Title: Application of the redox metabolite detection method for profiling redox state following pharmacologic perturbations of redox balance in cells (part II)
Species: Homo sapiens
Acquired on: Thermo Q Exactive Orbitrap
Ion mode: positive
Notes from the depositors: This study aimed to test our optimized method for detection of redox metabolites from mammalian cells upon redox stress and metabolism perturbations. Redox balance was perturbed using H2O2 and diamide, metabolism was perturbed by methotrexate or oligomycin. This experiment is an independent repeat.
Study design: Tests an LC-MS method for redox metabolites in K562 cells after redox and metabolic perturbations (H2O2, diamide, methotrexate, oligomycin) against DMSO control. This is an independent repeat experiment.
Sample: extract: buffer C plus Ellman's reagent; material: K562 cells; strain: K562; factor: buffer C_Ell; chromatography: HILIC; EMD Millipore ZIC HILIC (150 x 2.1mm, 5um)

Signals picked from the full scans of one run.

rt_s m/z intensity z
1189 878.566 5.6e4 -
1189 515.699 5.5e4 -
1189 734.588 4.4e4 -
1192 176.868 1.9e5 -
1192 656.646 7.1e4 -
1192 288.006 6.3e4 -
1192 815.566 5.7e4 -
1192 757.600 5.0e4 -
1192 792.520 5.0e4 -
1192 577.701 4.8e4 -
1194 916.521 5.3e4 -
1196 332.788 6.1e4 -
1196 336.810 6.0e4 -
1196 898.550 5.5e4 -
1198 251.054 1.5e5 -
1198 232.040 1.5e5 -
1198 222.108 5.9e4 -
1202 146.171 5.8e4 -
1205 782.618 5.0e4 -
1207 482.751 5.6e4 -
1207 682.662 4.7e4 -
1207 422.749 4.4e4 -
1209 476.718 6.9e4 -
1209 340.804 6.2e4 -
1209 146.171 6.2e4 -
1209 520.707 4.9e4 -
1211 338.805 2.4e5 -
1211 382.795 1.1e5 -
1211 284.837 8.9e4 -
1211 542.690 7.1e4 -
1211 372.780 5.2e4 -
1213 282.839 4.6e5 -
1213 404.777 9.2e4 -
1213 234.833 6.7e4 -
1213 460.744 6.3e4 -
1213 212.911 6.0e4 -
1213 366.821 5.7e4 -
1213 526.716 5.2e4 -
1213 320.836 5.1e4 -
1213 290.800 4.7e4 -
1213 356.806 4.7e4 -
1213 504.733 4.6e4 -
1213 438.751 4.5e4 -
1216 200.894 2.0e5 -
1216 322.831 1.8e5 -
1216 196.878 8.2e4 -
1216 316.814 7.3e4 -
1216 710.075 6.2e4 -
1216 466.777 4.8e4 -
1216 444.770 4.7e4 -
1216 324.830 4.5e4 -
1218 234.869 8.5e4 -
1218 238.891 7.3e4 -
1218 146.159 6.6e4 -
1218 709.789 5.6e4 -
1218 218.859 5.2e4 -
1218 212.084 4.7e4 -
1220 428.795 4.6e4 -
1222 266.865 2.6e5 -
1222 119.085 1.2e5 -
1222 306.857 1.2e5 -
1222 156.945 9.4e4 -
1222 388.803 7.8e4 -
1222 300.840 6.8e4 -
1222 372.829 5.8e4 -
1222 234.922 5.7e4 -
1224 340.832 4.7e4 -
1227 146.925 8.5e4 -
1227 222.917 4.9e4 -
1229 184.920 1.4e5 -
1231 146.171 4.8e4 -
1238 119.085 1.2e5 -
1238 710.220 5.5e4 -
1238 146.171 5.1e4 -
1244 129.138 9.1e5 -
1244 212.086 4.6e4 -
